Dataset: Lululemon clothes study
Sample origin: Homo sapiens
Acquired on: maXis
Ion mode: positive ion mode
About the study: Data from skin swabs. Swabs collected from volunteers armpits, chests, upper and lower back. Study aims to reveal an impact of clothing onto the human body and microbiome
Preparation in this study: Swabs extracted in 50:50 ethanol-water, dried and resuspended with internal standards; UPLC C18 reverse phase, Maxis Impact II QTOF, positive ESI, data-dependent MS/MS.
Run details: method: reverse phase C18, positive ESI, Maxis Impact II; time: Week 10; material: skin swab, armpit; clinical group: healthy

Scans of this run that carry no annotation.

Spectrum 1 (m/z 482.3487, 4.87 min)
109.094;676,
145.050;1193,
147.117;1590,
161.132;696,
181.123;716,
195.144;756,
203.065;716,
254.247;815,
268.218;716,
287.114;676,
370.131;716,
480.304;716,
480.337;835,
482.350;9999

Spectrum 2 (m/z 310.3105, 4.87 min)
117.109;975,
133.106;732,
149.141;798,
153.090;865,
189.119;798,
207.138;842,
239.172;754,
275.173;665,
275.200;931,
276.202;665,
287.077;776,
292.235;798,
293.186;687,
310.311;9999

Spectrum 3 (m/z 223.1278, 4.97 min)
145.072;3000,
147.123;1824,
154.073;1824,
165.092;1765,
172.081;2353,
173.082;3176,
174.070;2529,
174.089;5585,
182.076;2059,
202.079;1882,
202.106;9999,
202.139;2118,
205.125;2176,
223.129;9413

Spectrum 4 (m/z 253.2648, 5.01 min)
107.075;649,
125.129;593,
184.120;819,
190.990;649,
218.128;649,
234.113;791,
236.071;508,
237.100;593,
237.149;847,
251.131;508,
253.265;9999

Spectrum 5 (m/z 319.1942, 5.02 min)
109.073;2287,
113.061;2712,
114.065;2287,
123.113;2541,
145.066;2287,
189.167;2373,
194.106;2541,
238.137;3982,
245.224;2712,
261.048;2795,
261.154;2712,
263.083;2287,
307.147;2541,
319.197;9999

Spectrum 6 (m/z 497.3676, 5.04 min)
99.045;1465,
101.097;2259,
131.108;9999,
132.108;1841,
153.092;1589,
157.080;1465,
189.151;4016,
221.153;1589,
288.181;1422,
337.114;1465,
383.225;1548,
463.317;1758,
495.292;1841,
497.369;1465

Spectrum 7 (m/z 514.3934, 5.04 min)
131.105;6806,
135.119;1387,
171.108;1471,
175.134;1555,
177.120;1387,
189.151;4958,
203.139;1387,
351.263;1428,
401.687;2016,
417.274;1428,
497.369;5966,
498.373;1555,
512.337;1722,
514.395;9999

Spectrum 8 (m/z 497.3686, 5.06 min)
111.086;726,
117.095;1351,
131.107;9999,
132.114;867,
158.103;806,
175.134;1451,
189.151;4355,
207.165;867,
242.104;867,
247.191;907,
326.205;726,
477.331;766,
495.305;867,
497.369;2116

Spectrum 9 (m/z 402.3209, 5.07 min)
103.041;2106,
181.166;2263,
202.099;2053,
215.104;1632,
223.107;2210,
231.147;2420,
235.092;1789,
238.148;2315,
241.217;1632,
267.186;1842,
275.167;1789,
282.135;1789,
400.308;2420,
402.323;9999

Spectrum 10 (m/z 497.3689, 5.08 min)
113.061;767,
117.091;820,
128.043;713,
131.107;9999,
132.110;873,
175.134;927,
189.149;2032,
190.152;677,
201.123;713,
233.081;962,
284.186;767,
291.222;749,
358.191;713,
497.369;1319

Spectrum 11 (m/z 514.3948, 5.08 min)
117.091;1686,
131.107;4746,
132.110;1236,
176.135;1180,
183.104;1938,
189.119;1095,
189.146;3820,
251.183;1236,
305.232;1265,
350.108;1039,
496.335;983,
497.367;4382,
499.387;1461,
514.397;9999

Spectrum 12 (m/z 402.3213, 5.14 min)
95.049;1211,
136.118;788,
137.059;1014,
144.087;901,
167.109;788,
206.047;1014,
207.115;929,
228.189;873,
243.068;929,
255.162;1042,
299.190;845,
386.244;817,
400.299;845,
402.320;9999

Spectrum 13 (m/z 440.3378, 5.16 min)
171.115;2362,
200.141;2284,
226.121;2993,
236.053;2519,
245.109;2912,
338.302;5039,
340.318;2284,
380.182;2519,
417.180;2204,
425.240;2597,
437.191;2441,
438.196;7636,
438.314;5903,
440.334;9999

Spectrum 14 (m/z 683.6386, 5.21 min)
268.264;9999,
269.268;1903,
290.244;641,
335.306;1136,
370.298;602,
371.326;6288,
372.329;1282,
393.307;2981,
393.369;408,
394.311;825

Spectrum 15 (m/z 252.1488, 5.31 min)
154.047;756,
154.072;980,
173.053;897,
174.089;4006,
177.069;897,
191.059;2492,
202.101;1008,
203.082;812,
203.111;1904,
209.068;784,
231.091;1597,
231.126;5434,
249.096;1625,
252.149;9999

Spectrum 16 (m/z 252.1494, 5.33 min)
115.073;601,
145.070;1078,
154.074;724,
174.091;3144,
191.058;918,
194.101;689,
203.115;1201,
204.114;618,
210.073;936,
226.031;618,
231.124;3269,
232.119;689,
249.103;848,
252.149;9999

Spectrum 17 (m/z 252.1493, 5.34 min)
164.077;599,
173.049;937,
173.081;599,
174.091;1628,
183.095;568,
191.060;799,
203.112;2842,
204.116;752,
231.124;2412,
235.202;568,
236.209;630,
247.086;952,
249.101;1198,
252.150;9999

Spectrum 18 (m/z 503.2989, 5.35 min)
99.087;673,
137.103;723,
141.138;972,
149.102;673,
175.077;923,
177.120;723,
220.097;798,
230.118;823,
279.165;798,
336.193;748,
344.322;1022,
385.200;723,
446.362;773,
503.300;9999

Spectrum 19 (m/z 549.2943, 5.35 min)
163.094;1538,
196.136;1581,
213.091;1495,
247.088;1965,
249.098;1538,
289.133;2563,
290.121;1410,
347.181;1538,
388.208;1666,
445.270;1965,
503.288;9999,
504.295;2350,
505.300;1581,
547.319;1709

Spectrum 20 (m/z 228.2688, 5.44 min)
81.068;292,
97.066;433,
105.034;346,
109.105;292,
139.111;325,
149.173;357,
151.040;292,
167.144;1114,
168.146;465,
173.103;346,
177.123;390,
195.140;314,
209.163;379,
228.268;9999

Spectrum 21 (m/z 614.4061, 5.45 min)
109.069;1692,
221.168;2189,
227.125;1592,
259.128;1592,
282.278;9999,
283.048;1642,
283.283;2536,
299.111;1592,
300.294;5073,
301.291;2387,
433.215;1592,
597.358;1642,
599.389;1642,
614.399;1642

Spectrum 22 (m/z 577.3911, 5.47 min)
117.068;1726,
189.159;1827,
241.113;1878,
245.136;3147,
277.181;1827,
300.166;1878,
337.110;1827,
344.148;1929,
355.182;2030,
379.209;1726,
389.220;1827,
531.345;1827,
553.828;1878,
577.394;9999

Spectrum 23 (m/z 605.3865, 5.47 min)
150.098;1675,
157.090;1493,
175.127;1765,
213.110;1583,
282.285;1628,
337.098;4751,
354.278;1946,
363.221;1493,
387.223;1538,
417.750;1810,
585.370;1538,
603.309;1720,
603.399;3801,
605.386;9999

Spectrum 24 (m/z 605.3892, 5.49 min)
201.126;1649,
239.181;1753,
319.223;2423,
337.106;4226,
387.240;2113,
410.153;1959,
439.291;2217,
486.221;1598,
547.744;1700,
550.343;1700,
551.315;1598,
603.340;2165,
603.407;3298,
605.384;9999

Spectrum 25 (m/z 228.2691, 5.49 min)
95.047;1385,
119.090;1385,
120.096;1506,
125.090;1024,
149.132;1747,
163.965;1326,
167.144;1506,
182.999;1024,
195.141;3374,
196.130;1626,
200.144;1265,
209.129;1626,
217.077;723,
228.269;9999

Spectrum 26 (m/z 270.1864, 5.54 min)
105.072;1849,
109.090;1781,
152.158;2192,
177.131;2466,
197.086;1986,
226.120;2192,
227.126;2123,
235.201;1918,
241.126;2329,
245.029;1712,
252.197;1986,
267.056;1644,
268.300;2123,
270.184;9999

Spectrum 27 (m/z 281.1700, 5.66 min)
143.087;461,
145.068;461,
173.045;685,
174.091;1594,
175.098;532,
203.111;2209,
231.089;1161,
231.124;1007,
233.134;532,
249.099;965,
250.109;643,
260.145;1427,
263.203;559,
281.170;9999

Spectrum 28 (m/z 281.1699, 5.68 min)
133.066;1232,
145.069;485,
173.061;498,
174.095;577,
191.058;577,
194.102;537,
203.059;852,
203.112;2895,
209.076;550,
229.082;616,
231.090;668,
249.105;773,
260.141;747,
281.169;9999

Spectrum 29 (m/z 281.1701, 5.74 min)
105.072;4727,
121.099;5453,
125.123;5092,
145.102;5272,
147.054;4907,
183.098;4907,
203.110;8547,
209.117;4727,
232.168;4907,
249.100;5272,
251.150;4546,
252.155;5817,
266.996;5272,
281.169;9999

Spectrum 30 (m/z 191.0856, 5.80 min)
156.983;557,
165.066;557,
175.082;590,
189.073;2197,
191.086;9999

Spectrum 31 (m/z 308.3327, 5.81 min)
81.070;1097,
95.090;774,
97.103;742,
162.099;774,
165.093;1161,
168.006;903,
203.184;903,
216.162;871,
249.182;1097,
261.155;806,
286.170;1000,
291.195;1936,
296.095;1000,
308.332;9999

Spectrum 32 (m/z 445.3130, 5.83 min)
89.064;626,
125.052;645,
205.168;626,
225.146;607,
241.249;607,
254.279;683,
327.166;740,
329.190;607,
382.719;645,
401.221;664,
425.294;588,
443.218;607,
443.299;7416,
445.314;9999

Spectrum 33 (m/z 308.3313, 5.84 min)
109.101;966,
173.099;924,
209.129;1302,
215.057;1050,
219.145;2016,
220.169;924,
263.171;1261,
263.197;1344,
268.134;1135,
284.159;1302,
291.195;1008,
292.205;966,
301.168;1050,
308.332;9999

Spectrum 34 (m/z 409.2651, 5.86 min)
99.083;1224,
102.127;1224,
177.070;1266,
215.124;2193,
230.152;1266,
243.000;1518,
244.172;1603,
283.196;1434,
287.198;1266,
367.147;1350,
377.261;1645,
393.318;1518,
406.769;2827,
409.271;9999

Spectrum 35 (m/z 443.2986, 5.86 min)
185.187;1349,
191.178;1587,
217.159;1230,
227.170;1190,
259.039;1230,
291.154;1269,
353.207;1269,
362.694;1230,
363.309;1269,
389.139;1310,
401.301;1310,
424.703;1349,
441.280;1745,
443.300;9999

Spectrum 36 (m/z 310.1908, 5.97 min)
145.069;1171,
173.050;1094,
203.111;5444,
231.090;2442,
232.131;1450,
247.085;1094,
249.099;2010,
261.155;967,
271.820;992,
289.133;1247,
307.098;992,
307.141;1119,
308.328;1297,
310.191;9999

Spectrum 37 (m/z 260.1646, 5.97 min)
85.103;1703,
173.049;1483,
174.092;3515,
178.077;1593,
191.062;1373,
193.112;1428,
203.109;1977,
209.068;1648,
229.077;1153,
231.094;1483,
249.100;4231,
250.094;1208,
251.096;1318,
260.166;9999

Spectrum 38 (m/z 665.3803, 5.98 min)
231.088;1116,
249.100;2357,
279.205;868,
289.104;968,
289.134;2134,
307.144;1463,
330.165;1017,
347.169;1116,
506.343;968,
561.335;1439,
586.974;992,
619.370;9999,
620.375;3249,
665.375;1638

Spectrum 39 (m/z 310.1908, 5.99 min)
173.050;347,
174.091;890,
175.063;337,
191.063;328,
203.114;1162,
209.074;309,
231.093;506,
232.131;956,
249.105;871,
280.261;328,
289.130;450,
289.171;693,
308.328;590,
310.192;9999

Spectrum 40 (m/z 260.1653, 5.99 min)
134.060;679,
139.115;702,
173.053;1382,
173.132;702,
174.088;2248,
191.054;726,
191.078;702,
193.115;749,
203.111;2365,
207.086;867,
209.079;726,
222.143;655,
249.105;890,
260.165;9999

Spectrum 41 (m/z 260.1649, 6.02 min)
121.099;1267,
174.091;2600,
175.095;1733,
183.087;2534,
189.042;1666,
191.058;1999,
203.115;5668,
207.089;1733,
214.053;1800,
223.083;2666,
231.083;1400,
243.065;1666,
245.075;1466,
260.163;9999

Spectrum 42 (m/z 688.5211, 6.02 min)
117.090;974,
131.086;610,
131.107;5014,
132.110;688,
175.135;1247,
189.148;1350,
207.160;610,
233.176;597,
305.234;987,
395.267;623,
591.414;662,
671.495;2026,
672.494;1350,
688.521;9999

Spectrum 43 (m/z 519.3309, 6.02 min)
107.087;2793,
184.053;3701,
187.105;2077,
199.159;2013,
219.175;2337,
268.068;1817,
321.203;1948,
346.183;2467,
355.219;1883,
363.248;1817,
460.316;2013,
516.307;2013,
517.332;2922,
519.329;9999

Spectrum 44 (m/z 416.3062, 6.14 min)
99.081;1755,
101.099;1126,
115.074;1324,
117.091;9999,
118.097;1987,
150.098;1126,
151.098;1688,
175.134;5693,
175.169;1159,
176.139;2185,
193.141;1092,
233.177;3576,
319.283;2815,
367.274;2218

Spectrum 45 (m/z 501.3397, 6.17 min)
133.108;553,
149.100;456,
173.156;567,
179.065;456,
212.201;899,
219.105;415,
297.120;525,
354.229;442,
376.672;470,
436.753;442,
457.133;470,
465.315;415,
477.334;442,
501.339;9999

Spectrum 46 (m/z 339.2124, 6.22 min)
95.076;1439,
109.103;1245,
174.092;1478,
177.035;2140,
191.062;2101,
203.110;4746,
223.079;1323,
231.086;2878,
232.134;2101,
252.155;1323,
261.161;1323,
289.129;1401,
307.142;1206,
339.211;9999

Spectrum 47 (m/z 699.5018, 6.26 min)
99.080;1940,
115.079;2313,
117.088;1617,
157.122;6767,
158.127;1244,
175.133;1915,
215.163;4502,
216.170;1642,
233.174;2189,
273.205;2785,
291.215;2387,
331.242;1493,
639.466;9999,
640.471;4055

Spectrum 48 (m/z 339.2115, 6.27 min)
174.090;737,
203.114;1709,
209.071;737,
227.083;1258,
228.083;756,
232.110;665,
232.143;612,
249.109;539,
283.145;1637,
284.145;558,
289.133;1025,
296.293;737,
307.145;648,
339.211;9999

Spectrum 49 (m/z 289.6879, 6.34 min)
169.090;2087,
171.030;2197,
174.093;2417,
191.054;2966,
195.133;2307,
197.152;2197,
203.113;6923,
216.177;2307,
231.089;4943,
242.200;2856,
243.096;3076,
249.103;5053,
284.327;2197,
289.688;9999

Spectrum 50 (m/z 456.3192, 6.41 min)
81.033;3925,
101.105;1937,
108.086;2042,
117.092;9999,
118.093;2303,
157.102;2251,
175.134;4397,
215.136;3088,
233.176;2408,
255.160;2198,
291.213;1990,
313.198;2356,
331.203;2042,
445.281;2146

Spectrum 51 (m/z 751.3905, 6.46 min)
109.103;280,
167.075;280,
257.244;304,
522.249;288,
631.442;2368,
632.437;436,
650.451;950,
651.445;514,
652.460;296,
671.487;1822,
748.490;312,
749.465;304,
749.501;397,
751.388;9999

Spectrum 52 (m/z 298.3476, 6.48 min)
107.084;1071,
135.116;873,
148.036;1111,
225.223;1269,
233.231;833,
241.045;1230,
245.174;992,
261.226;1031,
263.232;833,
268.949;1150,
279.238;873,
280.243;1031,
282.174;992,
298.346;9999

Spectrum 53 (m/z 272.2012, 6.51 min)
134.096;5082,
170.098;1833,
171.032;1999,
179.144;1916,
203.176;3667,
211.138;2167,
215.164;3501,
228.042;1916,
232.080;1916,
243.205;1916,
256.195;2666,
270.189;2084,
270.315;3667,
272.201;9999

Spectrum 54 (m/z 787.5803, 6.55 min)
117.091;1539,
131.108;9999,
132.111;1994,
149.116;776,
189.149;4538,
207.160;1485,
233.175;1164,
247.046;1017,
247.189;2383,
251.189;843,
265.201;937,
305.233;1714,
753.431;1352,
787.580;1258

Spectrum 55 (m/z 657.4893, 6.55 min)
115.112;3501,
117.092;2120,
173.154;6537,
174.161;1040,
175.135;1540,
231.195;4379,
232.199;1300,
233.174;1600,
249.207;1180,
291.213;1240,
407.313;1060,
597.456;9999,
598.461;4240,
598.524;1379

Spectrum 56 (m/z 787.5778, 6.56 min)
115.075;866,
131.108;9999,
132.107;1413,
175.135;1169,
189.149;7895,
190.152;1227,
207.162;995,
247.192;2583,
248.197;1544,
265.204;1183,
305.230;1284,
719.485;923,
753.430;1140,
787.580;1601

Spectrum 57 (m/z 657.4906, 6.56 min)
115.112;2267,
117.091;825,
173.153;5131,
175.133;954,
191.160;922,
231.197;3178,
232.201;987,
249.208;1084,
289.237;933,
307.242;727,
309.228;1171,
597.458;9999,
598.459;2766,
599.463;1463

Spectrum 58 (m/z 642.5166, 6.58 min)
115.114;3437,
117.094;1924,
133.086;2208,
137.135;1766,
173.155;2807,
189.124;1388,
197.082;1420,
237.106;1294,
327.197;3059,
327.704;1294,
328.211;2240,
597.461;1798,
640.394;1483,
642.517;9999

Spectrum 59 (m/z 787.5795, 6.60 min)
101.096;1535,
117.088;901,
131.107;9999,
132.113;968,
159.138;868,
175.132;985,
189.148;7963,
207.160;1603,
233.178;1202,
247.188;3388,
265.204;1001,
305.236;1169,
493.320;1770,
787.579;951

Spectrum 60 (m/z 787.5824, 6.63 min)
107.088;1849,
117.083;2138,
118.095;2196,
131.108;9999,
132.110;1908,
149.114;3352,
175.135;2890,
189.149;8149,
207.162;2312,
247.198;2600,
318.173;1908,
437.158;1908,
785.523;3237,
787.582;1965

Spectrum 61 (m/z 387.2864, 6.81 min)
91.057;1653,
99.083;3305,
115.077;2190,
117.092;9999,
135.106;1570,
157.122;7807,
159.141;1694,
173.119;1528,
175.134;8637,
192.167;1611,
215.167;2561,
233.175;5659,
309.236;1611,
349.255;1942

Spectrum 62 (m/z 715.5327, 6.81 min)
115.112;3816,
117.092;1857,
173.153;9106,
174.156;1345,
175.136;892,
231.195;4487,
232.200;1316,
233.172;1345,
237.108;1228,
249.205;1492,
307.246;994,
655.497;9999,
656.504;3303,
657.511;1448

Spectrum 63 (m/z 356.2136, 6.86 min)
89.058;5336,
93.075;5336,
115.113;5168,
189.022;9668,
207.017;7002,
209.028;4500,
217.103;6834,
233.109;5168,
247.046;6666,
264.072;4668,
307.103;7002,
331.669;5000,
350.308;5168,
356.215;9999

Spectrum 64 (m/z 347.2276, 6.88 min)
173.049;1421,
174.090;2258,
176.077;787,
191.131;964,
203.113;2512,
232.134;2385,
233.125;837,
249.101;1396,
263.118;939,
289.132;1091,
290.175;837,
307.133;964,
318.710;812,
347.227;9999

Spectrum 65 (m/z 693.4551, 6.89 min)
347.732;385,
356.212;609,
356.294;358,
356.713;430,
356.724;887,
357.218;600,
357.711;475,
481.230;520,
539.269;403,
540.270;376,
541.267;573,
543.288;385,
597.324;520,
693.455;9999

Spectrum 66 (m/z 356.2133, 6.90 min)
95.090;5998,
132.979;4858,
161.009;5141,
207.035;4429,
225.029;4429,
247.048;9999,
249.064;4571,
251.061;5000,
263.232;6143,
302.090;5000,
305.092;4858,
307.111;5570,
349.206;6855,
356.213;5286

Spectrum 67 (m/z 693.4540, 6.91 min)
153.132;686,
171.120;549,
298.161;666,
319.673;666,
356.213;882,
357.203;568,
357.716;784,
362.223;627,
363.224;804,
371.219;608,
540.284;568,
653.759;726,
691.460;1020,
693.453;9999

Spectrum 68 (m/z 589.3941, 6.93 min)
115.111;1013,
201.120;935,
250.189;883,
277.093;831,
277.136;857,
277.219;883,
327.201;831,
327.670;857,
401.232;779,
421.233;779,
543.382;1506,
544.392;779,
587.416;1091,
589.391;9999

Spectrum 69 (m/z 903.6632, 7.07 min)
131.139;9999,
135.136;926,
159.178;1296,
189.196;5229,
207.209;1180,
233.234;764,
247.248;1389,
265.268;903,
267.267;810,
305.306;1944,
323.315;833,
349.334;1042,
350.356;879,
545.481;1250

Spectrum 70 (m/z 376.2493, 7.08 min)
203.159;8407,
223.140;6364,
232.178;7270,
237.177;7952,
249.162;7042,
261.228;9999,
265.174;6364,
289.206;4545,
307.214;9772,
329.245;4545,
347.268;6592,
347.291;8634,
348.264;8179,
374.187;4090

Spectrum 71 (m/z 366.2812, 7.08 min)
115.102;1611,
115.140;7323,
117.120;9999,
117.142;1428,
173.197;4504,
174.201;1611,
175.177;8129,
176.181;1465,
206.120;1684,
233.232;5273,
249.259;1465,
251.250;2417,
291.288;1391,
309.301;1758

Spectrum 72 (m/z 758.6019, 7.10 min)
89.075;2518,
99.098;2371,
115.132;3779,
116.134;2593,
173.184;9999,
174.190;4742,
179.064;2371,
197.111;2371,
231.232;4297,
237.156;5926,
307.310;3110,
385.283;2667,
386.298;2444,
640.589;2444

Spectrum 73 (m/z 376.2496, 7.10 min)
173.118;7369,
203.145;9999,
209.113;7634,
231.123;9212,
232.169;9999,
237.148;5265,
249.147;6843,
261.192;9212,
289.191;6052,
307.201;5526,
320.763;6052,
345.244;8947,
348.288;6843,
359.392;5265

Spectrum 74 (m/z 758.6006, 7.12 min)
115.125;9999,
117.106;3778,
173.173;4887,
235.136;3334,
235.200;2296,
237.134;3852,
238.135;2370,
376.279;2741,
385.283;2444,
385.776;2667,
386.269;4221,
427.168;2222,
482.297;2518,
755.581;2593

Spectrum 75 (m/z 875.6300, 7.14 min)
89.064;4842,
133.092;9598,
157.128;3095,
158.130;2064,
177.119;9999,
215.173;2242,
222.149;2287,
285.292;3273,
397.257;3723,
417.386;2064,
457.311;1883,
458.298;2108,
459.287;2376,
466.799;1973

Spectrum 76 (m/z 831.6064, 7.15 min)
89.064;5657,
133.091;9999,
157.126;2018,
177.121;4741,
221.147;4282,
265.175;2936,
283.186;3486,
285.288;3272,
309.203;2660,
327.213;2478,
353.227;1927,
441.288;2538,
466.292;2048,
635.407;3149

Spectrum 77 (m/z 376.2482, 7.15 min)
174.067;3407,
203.121;9999,
231.102;5111,
232.145;5339,
249.114;3636,
260.167;3864,
261.164;9203,
267.142;3750,
289.143;5907,
289.165;3750,
290.196;3407,
307.158;4203,
345.207;3750,
347.251;4203

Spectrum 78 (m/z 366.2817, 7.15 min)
81.034;2719,
115.081;2304,
115.115;6728,
117.096;9999,
173.160;3271,
175.046;1474,
175.138;5253,
191.135;1567,
214.160;1474,
231.204;1981,
233.185;4609,
291.242;1383,
293.063;1474,
311.232;1474

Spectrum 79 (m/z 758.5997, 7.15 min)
115.116;9999,
117.097;9679,
173.161;8711,
177.120;5646,
184.081;6934,
185.134;5163,
190.153;5163,
221.144;5970,
251.200;5486,
385.241;5323,
401.274;5646,
427.204;4679,
743.561;6450,
755.539;9999

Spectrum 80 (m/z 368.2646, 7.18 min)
81.030;4775,
115.113;9999,
117.090;4179,
118.095;5522,
158.122;6118,
173.157;4775,
184.077;4179,
189.052;6415,
233.164;7016,
270.310;5820,
271.128;4477,
289.237;4179,
347.221;6415,
364.265;4626

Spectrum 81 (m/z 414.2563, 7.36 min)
77.051;2582,
115.113;2517,
191.027;2711,
207.026;2452,
209.035;2193,
247.048;3097,
249.039;3032,
262.067;2193,
289.092;4258,
305.086;4003,
367.347;2193,
405.177;2776,
412.754;3485,
414.255;9999

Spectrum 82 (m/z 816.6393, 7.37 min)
115.110;1902,
117.091;980,
173.157;1182,
197.085;1182,
231.199;1700,
235.185;951,
405.167;951,
414.751;1210,
414.760;980,
430.240;1095,
543.278;1095,
657.355;1009,
813.552;1671,
816.642;9999

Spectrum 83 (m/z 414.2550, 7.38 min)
115.112;4588,
189.008;3946,
203.096;3669,
211.029;4954,
246.058;4129,
247.047;5596,
249.064;6790,
251.060;3669,
291.139;3669,
307.106;4497,
363.155;3669,
367.143;4497,
412.750;4129,
414.257;9999

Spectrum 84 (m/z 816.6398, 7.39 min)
117.091;1950,
135.100;1708,
173.148;1950,
174.158;2585,
235.117;2488,
237.106;1805,
267.156;1610,
324.143;2195,
414.249;1561,
414.754;1756,
415.259;1708,
429.278;1950,
430.748;1805,
816.639;9999

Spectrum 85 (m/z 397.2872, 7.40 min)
81.033;2455,
101.097;1909,
115.078;3667,
115.113;8363,
117.092;9999,
135.103;1999,
173.154;6606,
175.134;7153,
231.196;3029,
233.175;4938,
234.182;2394,
291.215;3120,
309.228;1817,
349.253;2060

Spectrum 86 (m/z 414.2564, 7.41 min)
115.110;9999,
117.094;3858,
161.018;2983,
173.153;5000,
175.131;2894,
191.022;4122,
195.061;2805,
247.051;3069,
251.062;4472,
261.120;2894,
291.086;2805,
305.120;2983,
307.092;4297,
414.256;9999

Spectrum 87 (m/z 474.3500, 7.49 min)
99.082;7963,
100.084;937,
115.076;2527,
117.092;9999,
118.094;1492,
135.101;690,
157.123;6249,
158.127;703,
175.132;6401,
176.137;1492,
231.162;715,
233.174;3896,
234.182;801,
291.217;2441

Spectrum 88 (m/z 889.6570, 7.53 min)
115.112;7865,
117.093;4340,
173.153;8954,
174.159;1589,
190.872;1550,
191.169;2790,
231.195;7675,
233.173;1744,
289.236;3371,
307.248;1511,
364.288;1783,
829.628;9999,
830.624;7904,
831.635;1783

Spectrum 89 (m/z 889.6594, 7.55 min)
101.098;1788,
115.079;1258,
115.113;5078,
117.095;1170,
173.154;9999,
192.173;1412,
231.196;4724,
247.193;1589,
289.240;1567,
307.248;2229,
347.281;1148,
829.542;1390,
829.625;9823,
830.627;6708

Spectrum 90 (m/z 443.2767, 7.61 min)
189.003;2810,
191.021;3884,
205.036;2810,
247.046;3388,
249.056;2727,
249.060;5869,
307.107;3635,
347.145;4213,
349.187;2644,
362.140;2976,
365.147;5454,
366.146;3801,
423.188;3305,
443.276;9999

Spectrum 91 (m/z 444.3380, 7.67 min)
99.081;461,
101.096;762,
115.075;884,
115.113;3498,
116.116;475,
117.092;9999,
118.095;954,
173.155;2019,
175.134;5322,
176.138;591,
233.176;2876,
291.217;1003,
349.260;435
